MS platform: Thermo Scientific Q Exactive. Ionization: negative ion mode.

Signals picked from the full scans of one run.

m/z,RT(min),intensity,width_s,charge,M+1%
191.020,11.46,4.5e5,52,-,-
77.015,11.46,2.7e5,54,-,-
122.045,11.46,8.1e5,9,-,-
185.171,11.46,6.3e5,7,-,-
120.057,11.46,2.4e5,28,-,-
378.141,11.47,1.4e6,31,-,-
92.007,11.47,4.7e5,7,-,-
212.068,11.47,2.4e5,35,-,-
373.126,11.47,2.3e5,34,-,-
75.009,11.48,9.9e5,3,-,-
73.020,11.48,6.5e5,10,-,-
101.024,11.48,6.3e5,4,-,-
129.019,11.48,5.8e5,4,-,-
91.031,11.49,1.1e6,8,-,-
92.006,11.49,4.4e5,4,-,-
125.900,11.49,4.4e5,2,-,-
106.041,11.49,2.9e5,2,-,-
73.029,11.49,1.1e6,11,-,-
148.033,11.50,2.5e5,14,-,-
116.973,11.52,4.1e5,7,-,-
125.900,11.52,4.8e5,2,-,-
126.905,11.53,4.1e5,10,-,-
103.040,11.53,3.6e5,4,-,-
220.950,11.53,5.3e5,10,-,-
152.056,11.53,2.7e5,29,-,-
184.980,11.54,5.2e5,4,-,-
232.083,11.54,2.7e5,7,-,-
119.017,11.54,7.6e5,6,-,-
275.114,11.55,6.3e5,10,-,-
221.158,11.55,4.4e5,10,-,-
118.083,11.55,2.7e5,19,-,-
75.009,11.55,9.1e5,4,-,-
103.040,11.55,2.8e5,4,-,-
86.000,11.56,9.2e5,30,-,-
94.030,11.56,4.7e5,17,-,-
184.994,11.57,1.3e6,3,-,-
131.091,11.57,8.1e5,2,1,11
244.973,11.57,6.1e5,3,-,-
220.946,11.57,3.7e5,3,-,-
116.973,11.57,3.6e5,3,-,-
289.050,11.57,2.6e5,39,-,-
304.061,11.57,8.0e5,11,-,-
117.075,11.57,7.1e5,53,-,-
92.006,11.57,2.9e5,4,-,-
223.020,11.57,2.8e5,106,-,-
75.009,11.58,8.3e5,2,-,-
131.044,11.58,4.8e5,5,-,-
288.109,11.58,3.3e5,6,-,-
114.056,11.58,2.7e5,19,-,-
247.945,11.58,2.5e5,3,-,-
140.963,11.58,2.2e5,12,-,-
116.973,11.60,3.5e5,3,-,-
184.998,11.61,9.3e5,2,-,-
244.978,11.61,4.4e5,3,-,-
220.950,11.61,3.3e5,3,-,-
106.041,11.61,3.2e5,2,-,-
185.158,11.61,8.5e5,3,-,-
115.077,11.62,5.1e5,118,-,-
184.982,11.62,2.5e5,3,-,-
245.217,11.63,3.3e5,2,-,-
103.040,11.64,2.7e5,5,-,-
94.030,11.65,1.7e6,9,-,-
247.082,11.65,3.0e5,16,-,-
174.041,11.65,2.3e5,7,-,-
285.002,11.65,4.8e5,18,-,-
156.030,11.66,2.8e5,7,-,-
308.099,11.67,2.7e5,28,-,-
135.895,11.69,3.6e5,2,-,-
92.928,11.69,2.9e5,1,-,-
96.970,11.69,1.2e6,78,-,-
116.973,11.69,4.6e5,20,-,-
98.967,11.69,4.3e5,62,-,-
185.158,11.69,3.6e5,6,-,-
233.103,11.69,2.7e5,9,-,-
141.070,11.73,2.2e5,8,-,-
359.125,11.76,2.9e5,11,-,-
126.905,11.80,5.2e5,114,-,-
784.150,11.83,6.2e5,10,1,33
232.083,11.83,2.9e5,7,-,-
391.572,11.83,2.3e5,10,-,-
140.964,11.83,2.3e5,6,-,-
189.041,11.87,4.5e5,18,-,-
141.070,11.87,2.2e5,6,-,-
140.963,11.89,2.3e5,13,-,-
288.109,11.90,2.8e5,8,-,-
152.002,11.94,3.9e5,26,-,-
286.124,11.94,2.6e5,12,-,-
296.942,11.97,7.9e5,23,1,7
135.021,11.98,3.4e5,6,-,-
106.041,11.99,3.8e5,2,-,-
114.936,12.04,1.1e6,22,-,-
103.040,12.05,2.3e5,14,-,-
205.072,12.07,7.6e5,13,-,-
664.118,12.11,3.1e5,8,1,26
191.056,12.13,2.8e5,40,-,-
235.954,12.17,2.5e5,52,-,-
298.948,12.17,3.9e5,14,1,7
100.986,12.18,2.3e5,61,-,-
296.952,12.20,7.5e5,15,-,-
320.092,12.20,1.7e6,14,1,11
114.936,12.20,1.5e6,12,-,-
347.103,12.22,2.7e5,20,-,-
140.963,12.23,2.2e5,6,-,-
177.040,12.24,3.7e5,32,-,-
99.006,12.25,1.7e6,125,-,-
172.958,12.25,2.2e5,59,-,-
181.010,12.30,4.2e5,46,-,-
386.034,12.33,2.3e5,14,-,-
112.937,12.34,1.7e6,10,-,-
262.093,12.34,2.7e5,9,-,-
199.056,12.39,6.5e5,21,-,-
148.053,12.40,4.1e5,2,-,-
118.011,12.43,2.6e5,3,-,-
203.029,12.44,3.5e5,18,-,-
118.091,12.46,3.6e5,3,-,-
132.965,12.47,2.2e5,16,-,-
106.041,12.48,3.3e5,1,-,-
116.935,12.49,9.1e5,42,-,-
86.000,12.50,1.6e6,114,-,-
127.897,12.51,8.8e5,24,-,-
304.135,12.51,4.2e5,20,-,-
132.868,12.51,3.6e5,16,-,-
148.053,12.52,1.6e6,6,-,-
74.025,12.53,1.1e6,7,-,-
118.010,12.53,6.5e5,5,-,-
106.041,12.54,3.7e5,2,-,-
118.014,12.56,4.4e5,9,-,-
118.002,12.57,2.3e5,15,-,-
114.936,12.58,1.7e6,3,-,-
118.014,12.58,2.4e5,3,-,-
200.054,12.59,1.4e6,28,-,-
202.033,12.60,2.8e5,21,-,-
72.009,12.61,6.7e5,27,-,-
158.043,12.61,4.8e5,22,-,-
259.091,12.61,4.0e5,16,-,-
118.093,12.61,6.7e5,2,-,-
146.103,12.61,2.2e5,3,-,-
118.010,12.62,7.3e5,4,-,-
114.936,12.64,1.5e6,3,-,-
146.102,12.64,2.6e5,3,-,-
133.063,12.64,2.3e5,2,-,-
74.025,12.65,1.3e6,14,-,-
294.013,12.65,2.3e5,27,-,-
106.041,12.66,2.6e5,2,-,-
132.965,12.66,2.5e5,3,-,-
114.936,12.67,1.3e6,31,-,-
145.990,12.67,3.1e5,3,-,-
144.067,12.67,4.8e5,37,-,-
118.091,12.68,7.0e5,2,-,-
146.101,12.69,4.0e5,2,-,-
133.062,12.69,2.4e5,3,-,-
88.040,12.69,5.8e5,32,-,-
100.040,12.69,2.2e5,30,-,-
231.023,12.70,4.5e5,22,-,-
120.055,12.70,3.4e5,25,-,-
118.011,12.70,5.6e5,3,-,-
145.991,12.71,3.6e5,3,-,-
91.050,12.71,2.8e5,17,-,-
179.038,12.72,8.3e5,65,-,-
287.086,12.72,2.7e5,18,-,-
315.081,12.73,3.5e5,9,-,-
118.010,12.74,6.5e5,2,-,-
118.091,12.74,4.7e5,3,-,-
175.036,12.74,4.4e5,6,-,-
228.049,12.74,5.5e5,11,-,-
245.971,12.74,2.6e5,11,-,-
306.252,12.75,2.4e5,2,-,-
105.066,12.75,2.2e5,9,-,-
168.028,12.76,1.2e6,13,-,-
104.063,12.76,4.9e5,10,-,-
306.246,12.77,3.1e5,3,-,-
209.042,12.77,2.8e5,10,-,-
289.124,12.77,2.6e5,9,-,-
613.161,12.77,2.3e5,9,-,-
305.911,12.77,2.3e5,2,-,-
118.092,12.78,6.0e5,4,-,-
146.102,12.78,5.7e5,3,1,10
272.089,12.78,3.5e5,18,-,-
74.024,12.79,1.0e6,1,-,-
193.065,12.79,2.9e5,7,-,-
403.556,12.80,1.1e6,9,2,29
328.059,12.80,1.6e6,23,-,-
132.965,12.81,2.9e5,6,-,-
140.963,12.81,2.2e5,9,-,-
118.093,12.81,2.9e5,2,-,-
74.024,12.82,9.9e5,2,-,-
135.019,12.82,2.4e5,45,-,-
74.025,12.83,9.8e5,5,-,-
118.014,12.84,3.0e5,8,-,-
146.966,12.86,8.8e5,7,-,-
173.057,12.87,5.6e5,8,-,-
118.093,12.88,4.0e5,2,-,-
133.064,12.88,2.4e5,4,-,-
312.937,12.89,2.6e5,7,-,-
328.080,12.89,2.2e5,8,-,-
304.061,12.90,8.0e5,19,-,-
118.011,12.90,4.2e5,4,-,-
98.025,12.90,2.4e5,273,-,-
96.929,12.91,2.8e5,2,-,-
367.057,12.92,2.8e5,4,-,-
